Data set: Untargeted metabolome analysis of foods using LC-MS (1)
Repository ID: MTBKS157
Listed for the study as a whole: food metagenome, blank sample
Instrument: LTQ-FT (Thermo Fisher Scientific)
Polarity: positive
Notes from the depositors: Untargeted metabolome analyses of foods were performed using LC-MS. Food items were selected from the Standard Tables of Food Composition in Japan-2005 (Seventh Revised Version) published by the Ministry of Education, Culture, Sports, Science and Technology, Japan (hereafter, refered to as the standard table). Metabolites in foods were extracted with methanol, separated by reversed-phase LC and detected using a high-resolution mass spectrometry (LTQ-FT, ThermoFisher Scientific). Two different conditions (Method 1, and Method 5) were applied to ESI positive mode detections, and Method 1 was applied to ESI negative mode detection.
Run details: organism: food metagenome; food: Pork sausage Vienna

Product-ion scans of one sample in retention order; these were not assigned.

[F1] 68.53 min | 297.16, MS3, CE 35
269.139:999, 270.197:652, 238.177:458, 237.093:345, 209.070:232, 210.116:125, 251.068:122, 239.205:90, 279.317:77, 252.271:75, 280.067:55, 242.201:44, 267.272:32, 256.093:28, 255.151:26, 253.182:26, 224.283:20, 211.130:19, 241.497:18, 223.118:15, 227.347:13, 159.249:11, 254.026:11, 183.080:11

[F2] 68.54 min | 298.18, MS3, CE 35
270.178:999, 238.136:247, 239.064:217, 210.101:199, 271.128:157, 252.228:101, 237.425:81, 211.104:81, 269.115:71, 280.190:62, 255.283:61, 253.233:47, 257.269:36, 256.545:35, 240.159:34, 209.143:32, 254.471:32, 268.124:23, 225.387:21, 197.345:15, 224.076:15, 195.962:13, 169.697:12, 226.149:12, 241.420:11, 245.225:10

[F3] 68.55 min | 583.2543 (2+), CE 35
297.170:999, 298.163:822, 566.401:372, 299.169:277, 567.379:166, 540.424:103, 300.189:87, 565.594:79, 269.151:70, 511.376:45, 270.140:43, 541.417:35, 556.335:35, 524.399:25, 237.143:24, 209.082:23, 539.396:21, 238.148:21, 568.490:17, 253.163:17, 271.229:17, 285.228:17, 210.115:16, 548.329:15, 326.237:15, 512.318:14, 286.248:14, 461.411:13, 523.484:13, 448.513:13, 525.391:12, 254.151:12, 538.298:12, 301.363:11, 240.211:11, 557.370:11

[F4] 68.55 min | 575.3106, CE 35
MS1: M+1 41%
288.206:999, 203.050:309, 489.309:142, 484.353:130, 556.571:98, 542.802:94, 546.302:90, 557.226:86, 502.375:76, 566.693:62, 368.249:47, 362.362:45, 510.366:39, 330.234:39, 458.016:36, 515.748:35, 449.304:34, 367.411:34, 317.143:33, 494.467:33, 451.376:30, 448.189:30, 435.443:30, 557.887:29, 488.369:26, 552.807:21, 529.012:21, 513.233:20, 401.888:17, 404.275:17, 390.466:17

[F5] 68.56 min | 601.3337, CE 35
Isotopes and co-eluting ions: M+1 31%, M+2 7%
583.335:999, 584.260:486, 527.971:97, 552.024:85, 469.470:54, 570.208:54, 296.863:47, 264.141:40, 523.527:40, 484.451:36, 328.298:35, 517.278:30, 526.428:29, 433.529:28, 424.228:27, 529.574:24, 482.363:24, 333.327:22, 464.520:19, 395.385:19, 541.406:16, 510.383:11

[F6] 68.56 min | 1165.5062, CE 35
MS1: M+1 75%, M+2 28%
583.404:999, 584.328:994, 585.385:53, 566.451:18

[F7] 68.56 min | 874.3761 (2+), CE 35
473.641:999, 678.403:894, 865.991:743, 785.192:472, 1651.615:319, 654.341:244, 1705.598:203, 1165.468:182

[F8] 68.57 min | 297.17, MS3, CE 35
269.119:999, 270.150:599, 237.091:476, 238.170:390, 209.148:238, 239.083:173, 210.155:113, 279.183:76, 251.135:75, 280.169:74, 252.166:70, 224.038:39, 255.277:32, 211.214:20, 196.260:19, 256.233:19, 242.081:18, 204.215:17, 267.249:17, 253.023:14, 223.142:12, 228.183:12, 228.928:11

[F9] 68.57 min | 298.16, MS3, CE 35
270.223:999, 238.131:339, 271.232:172, 269.331:158, 210.124:151, 239.214:134, 252.105:104, 240.108:82, 255.272:54, 256.234:51, 224.218:50, 280.111:43, 237.233:33, 254.165:32, 253.135:29, 205.120:27, 281.236:25, 197.074:19, 257.501:19, 236.115:16, 209.136:14, 211.328:14, 283.106:14, 226.434:13

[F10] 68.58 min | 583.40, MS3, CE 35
297.193:999, 566.443:316, 565.377:280, 298.256:263, 299.208:96, 539.453:80, 567.423:50, 540.359:45, 525.172:41, 461.267:38, 510.432:30, 269.221:30, 209.201:29, 300.099:27, 227.238:26, 237.066:24, 511.318:21, 238.180:21, 252.991:18, 278.966:17, 251.061:14, 410.281:13, 506.898:13, 402.160:13, 522.501:13, 267.117:13, 254.092:13, 448.080:12, 476.231:11, 555.502:11, 228.286:11, 495.436:11, 255.116:11, 276.025:10, 285.387:10

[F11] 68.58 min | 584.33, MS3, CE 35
297.154:999, 298.208:401, 566.412:268, 565.383:170, 299.243:81, 269.263:63, 567.232:60, 540.314:54, 539.365:42, 300.261:27, 271.128:25, 555.386:23, 510.427:21, 462.491:20, 270.212:17, 253.232:17, 210.033:16, 209.135:16, 548.208:16, 460.264:15, 541.586:14, 251.176:12, 461.455:12, 524.331:12, 286.345:12, 523.366:11, 511.368:11, 227.041:11, 476.131:10, 237.576:10

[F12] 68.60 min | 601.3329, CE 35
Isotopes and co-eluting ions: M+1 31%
582.393:999, 583.284:837, 581.764:166, 556.604:107, 572.537:103, 465.436:78, 565.314:74, 538.352:71, 528.669:67, 584.421:61, 313.251:49, 395.178:45, 564.277:44, 516.258:40, 573.504:38, 585.288:37, 253.200:36, 539.211:32, 540.674:31, 569.211:30, 555.557:25, 591.576:25, 479.492:23, 341.366:23, 386.034:23, 478.422:22, 537.125:22, 415.330:22, 400.220:21, 403.409:21, 223.016:21, 297.188:20, 512.818:20, 359.333:19, 369.370:19, 355.260:18

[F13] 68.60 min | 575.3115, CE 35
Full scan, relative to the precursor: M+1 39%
288.196:999, 557.184:740, 515.534:410, 420.887:305, 203.142:268, 368.683:187, 548.096:174, 565.711:161, 530.457:145, 447.455:125, 488.524:125, 537.790:116, 472.656:110, 409.214:93, 489.880:93, 531.311:89, 517.048:82, 518.289:77, 431.244:70, 567.079:66, 455.956:64, 365.074:62, 414.986:60, 443.052:55, 419.466:53, 542.296:52, 541.515:50, 216.866:48, 314.194:48, 504.998:39, 558.389:39, 387.748:36, 539.342:32, 435.039:31, 384.943:31, 184.089:29

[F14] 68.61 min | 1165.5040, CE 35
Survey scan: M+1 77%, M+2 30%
584.361:999, 583.381:930, 585.184:127, 566.397:18, 466.420:17, 880.702:14, 585.903:13, 721.216:10, 879.484:10, 478.672:10

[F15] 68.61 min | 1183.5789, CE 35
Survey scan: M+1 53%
1165.422:999, 1166.061:845, 841.425:834, 583.543:731, 1013.560:396, 584.923:304, 868.793:280, 924.919:203, 1095.386:156, 1023.594:128, 584.263:127, 599.330:79, 1003.666:58, 1103.442:51

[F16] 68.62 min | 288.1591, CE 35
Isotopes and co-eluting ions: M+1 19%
203.056:999, 204.032:934, 136.957:34, 152.087:22, 153.013:21, 206.023:16, 271.222:15, 267.312:11

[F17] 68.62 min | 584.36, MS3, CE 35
297.170:999, 298.177:875, 566.365:507, 540.428:136, 299.102:118, 565.289:87, 567.435:82, 511.422:80, 269.195:61, 525.328:44, 440.687:42, 524.507:39, 477.380:36, 300.203:34, 196.940:33, 452.515:32, 335.302:32, 253.394:28, 556.469:27, 402.288:26, 309.322:25, 510.323:25, 270.201:24, 539.255:24, 494.567:23, 461.413:22, 521.894:21, 506.319:21, 476.077:21, 238.093:20, 237.394:20, 285.266:20, 523.525:19, 460.447:17, 208.354:16, 239.335:16

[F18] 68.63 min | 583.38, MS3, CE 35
297.175:999, 298.189:251, 565.350:248, 566.381:189, 299.207:122, 539.600:66, 269.143:49, 300.241:45, 540.506:36, 253.254:35, 511.342:31, 567.403:25, 237.041:22, 254.203:22, 476.355:18, 451.313:17, 467.469:16, 392.153:16, 210.217:15, 402.392:13, 271.208:13, 461.370:12, 555.639:11, 524.424:11, 445.132:10, 225.086:10, 505.278:10, 280.321:10

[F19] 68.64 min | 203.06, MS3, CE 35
171.044:999, 174.984:938, 160.014:704, 143.023:498, 161.008:356, 147.012:327, 114.883:199, 188.041:190, 184.894:46, 90.813:44, 161.963:33, 189.177:15

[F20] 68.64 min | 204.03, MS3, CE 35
172.074:999, 189.028:516, 144.053:341, 159.895:270, 176.057:264, 161.087:159, 147.983:143, 116.145:111, 174.867:64, 161.866:54

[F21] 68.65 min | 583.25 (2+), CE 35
297.147:999, 565.339:345, 299.214:99, 566.411:93, 298.162:77, 539.428:59, 269.188:56, 540.385:25, 555.386:23, 524.359:22, 209.148:22, 510.384:18, 567.507:17, 341.334:15, 237.081:14, 285.088:14, 271.107:14, 568.498:12, 253.288:12, 461.298:11, 325.322:11, 476.188:11, 451.430:11, 393.201:11, 538.653:10, 238.120:10

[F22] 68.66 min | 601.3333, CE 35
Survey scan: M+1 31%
582.324:999, 583.419:538, 565.174:195, 556.496:189, 572.535:62, 539.505:58, 465.176:56, 557.372:50, 555.368:40, 342.914:39, 581.210:38, 554.018:37, 584.489:35, 503.659:34, 360.293:30, 316.146:29, 415.324:26, 315.236:23, 558.604:22, 464.222:21, 527.594:20, 477.408:19, 429.297:19, 430.948:18, 447.511:16, 311.011:15, 585.284:14, 313.009:14, 538.451:14, 251.275:14, 521.446:14, 488.301:14, 298.210:13, 339.221:13, 559.956:12, 574.187:12

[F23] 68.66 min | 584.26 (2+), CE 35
297.164:999, 565.409:252, 298.245:219, 566.382:140, 299.229:116, 539.295:57, 269.253:50, 540.438:46, 510.313:36, 567.303:33, 524.314:28, 209.160:25, 271.237:21, 523.457:19, 237.166:18, 555.524:17, 210.150:17, 238.091:15, 568.231:14, 300.185:14, 279.267:13, 253.180:12, 511.220:11, 446.385:11, 270.335:10

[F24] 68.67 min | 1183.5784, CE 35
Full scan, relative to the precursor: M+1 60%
583.345:999, 601.313:910, 599.355:402, 1070.574:396, 496.406:274, 1053.819:272, 1165.298:241, 600.628:225, 584.602:130

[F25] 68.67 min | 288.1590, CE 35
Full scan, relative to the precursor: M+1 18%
203.056:999, 204.036:452, 152.047:27, 137.026:20, 271.047:11

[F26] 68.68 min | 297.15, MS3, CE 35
269.123:999, 237.073:386, 238.125:185, 209.211:161, 251.151:112, 279.235:75, 270.188:40, 253.074:32, 252.188:29, 210.029:20, 239.013:19, 255.118:18, 267.176:16

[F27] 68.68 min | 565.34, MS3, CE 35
341.372:999, 506.342:692, 477.429:676, 521.378:266, 478.297:238, 492.225:214, 547.252:211, 550.401:206, 549.193:173, 507.382:169, 522.353:154, 269.302:122, 551.489:108, 538.632:101, 444.396:96, 443.448:88, 491.485:86, 429.037:79, 548.301:77, 351.323:76, 536.776:76, 520.213:73, 493.139:69, 464.332:64, 334.557:63, 430.359:56, 253.323:52, 279.244:51, 281.059:49, 530.348:49, 501.425:46, 535.464:46, 323.403:45, 457.490:40, 532.318:39, 456.507:38

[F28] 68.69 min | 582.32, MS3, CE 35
521.904:999, 567.279:837, 554.019:509, 386.196:507, 387.330:341, 564.442:299, 538.498:276, 539.397:261, 431.288:237, 342.106:230, 480.291:227, 297.384:218, 430.516:201, 529.340:190, 568.404:155, 536.340:144, 524.480:117, 341.133:117, 505.377:115, 509.489:109, 546.270:98, 289.365:96, 469.435:90, 400.073:85, 401.236:84, 451.839:84, 528.452:84, 540.465:84, 510.779:78, 299.375:77, 541.552:71, 563.831:66, 554.730:62, 565.599:51, 442.228:51, 527.635:46

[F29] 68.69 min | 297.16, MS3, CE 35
269.220:999, 237.086:325, 270.302:188, 209.159:181, 238.110:167, 251.180:130, 279.225:83, 252.197:63, 210.184:46, 239.170:45, 255.277:33, 280.179:28, 204.079:27, 223.059:23, 253.117:18, 227.070:11

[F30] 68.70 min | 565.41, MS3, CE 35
506.288:999, 477.260:979, 341.413:910, 478.339:479, 443.319:390, 547.460:385, 548.447:373, 550.390:360, 522.431:267, 521.423:263, 507.289:247, 493.424:206, 444.556:204, 537.431:186, 538.435:170, 549.243:127, 429.405:121, 442.648:118, 456.602:104, 492.442:103, 524.116:101, 430.335:94, 535.552:89, 279.247:81, 523.351:81, 263.247:80, 254.238:80, 464.593:73, 446.853:72, 494.401:69, 551.568:64, 519.270:62, 371.484:61, 265.973:59, 504.599:56, 520.456:52

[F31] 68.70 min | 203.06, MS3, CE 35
175.079:999, 143.028:805, 170.971:565, 160.190:477, 187.983:341, 147.018:106, 161.135:50, 117.448:25, 184.943:22

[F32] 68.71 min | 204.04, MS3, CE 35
171.971:999, 176.121:605, 147.954:382, 143.952:371, 189.110:297, 161.089:268, 175.150:220, 188.360:156, 171.152:152, 160.153:94, 162.032:92, 143.058:91, 130.048:68, 147.240:67, 146.545:36, 92.066:17, 115.882:15, 186.141:15

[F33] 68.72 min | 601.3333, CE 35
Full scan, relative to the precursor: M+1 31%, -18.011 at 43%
582.340:999, 583.301:794, 565.006:155, 572.471:137, 556.420:127, 528.360:84, 575.913:65, 538.416:63, 573.395:51, 557.417:47, 584.265:43, 325.241:41, 581.663:39, 555.410:35, 590.475:34, 541.602:32, 515.747:30, 540.442:28, 465.388:27, 586.336:25, 241.166:24, 591.253:24, 327.095:23, 558.602:23, 551.491:23, 343.151:20, 394.036:19, 386.459:19, 587.133:18, 547.542:17, 527.375:17, 565.959:17, 498.068:16, 424.969:16, 500.509:16, 391.387:15

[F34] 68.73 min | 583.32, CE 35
297.180:999, 565.329:419, 299.229:104, 298.232:103, 566.419:94, 539.429:53, 269.225:52, 341.372:43, 540.449:36, 510.381:33, 300.202:27, 237.117:23, 555.454:21, 209.117:19, 567.446:16, 538.397:15, 271.214:14, 461.352:14, 238.092:13, 446.373:12, 309.121:12, 523.508:12, 401.946:12, 430.496:11, 227.118:11, 524.384:10, 537.338:10, 253.137:10, 548.381:10

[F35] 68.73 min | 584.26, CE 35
297.153:999, 565.350:322, 298.182:202, 566.315:165, 299.149:136, 539.390:80, 269.128:45, 540.380:31, 524.505:27, 209.109:25, 510.235:25, 567.326:24, 341.404:24, 300.172:23, 237.092:20, 555.331:19, 271.160:17, 253.208:12, 568.281:12, 525.480:12, 460.456:12, 227.073:11, 270.189:11, 210.188:11, 285.077:10, 238.123:10, 523.487:10

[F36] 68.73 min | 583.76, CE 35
297.170:999, 565.330:462, 298.191:145, 566.375:132, 341.285:85, 299.247:83, 269.236:46, 539.420:41, 540.374:31, 237.152:29, 567.384:18, 209.185:18, 300.188:18, 524.339:16, 523.514:16, 271.182:15, 510.370:15, 279.242:13, 241.242:13, 253.270:12, 285.273:12, 460.277:11, 210.124:11, 538.790:11, 238.194:11, 556.389:10

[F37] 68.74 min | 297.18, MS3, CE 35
269.149:999, 237.079:420, 209.118:245, 251.169:116, 238.181:87, 279.236:67, 270.260:53, 255.067:50, 210.053:31, 223.268:30, 267.382:18, 195.038:15, 241.341:15, 253.232:14, 254.185:14, 204.260:12, 280.134:11

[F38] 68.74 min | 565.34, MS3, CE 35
341.303:999, 506.403:167, 477.344:136, 550.455:125, 443.329:93, 505.412:87, 536.527:69, 493.246:66, 547.462:65, 537.478:64, 521.226:61, 492.230:59, 548.410:58, 522.316:52, 428.933:43, 475.629:34, 444.495:32, 507.430:29, 520.322:27, 251.131:25, 549.335:25, 509.530:24, 551.324:24, 421.407:24, 455.260:23, 478.246:22, 442.448:21, 430.078:21, 501.401:21, 428.128:20, 268.980:19, 490.488:18, 535.705:16, 563.219:16, 335.197:14, 469.394:14

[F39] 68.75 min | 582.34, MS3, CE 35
564.315:999, 387.390:831, 567.425:722, 386.237:431, 344.472:288, 538.476:229, 554.452:212, 522.121:211, 324.398:199, 528.539:192, 494.340:152, 541.431:149, 521.118:139, 540.476:112, 342.045:109, 568.295:96, 550.551:85, 175.069:82, 325.992:82, 448.834:77, 430.096:75, 565.183:71, 231.679:59, 547.541:56, 523.327:51, 480.321:45, 536.549:39, 507.193:27, 566.657:24

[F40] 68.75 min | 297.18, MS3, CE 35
269.183:999, 237.230:286, 209.092:170, 238.140:138, 270.211:78, 251.150:58, 252.123:55, 279.164:47, 255.196:43, 253.008:40, 210.037:30, 241.958:15, 204.005:13, 223.014:13
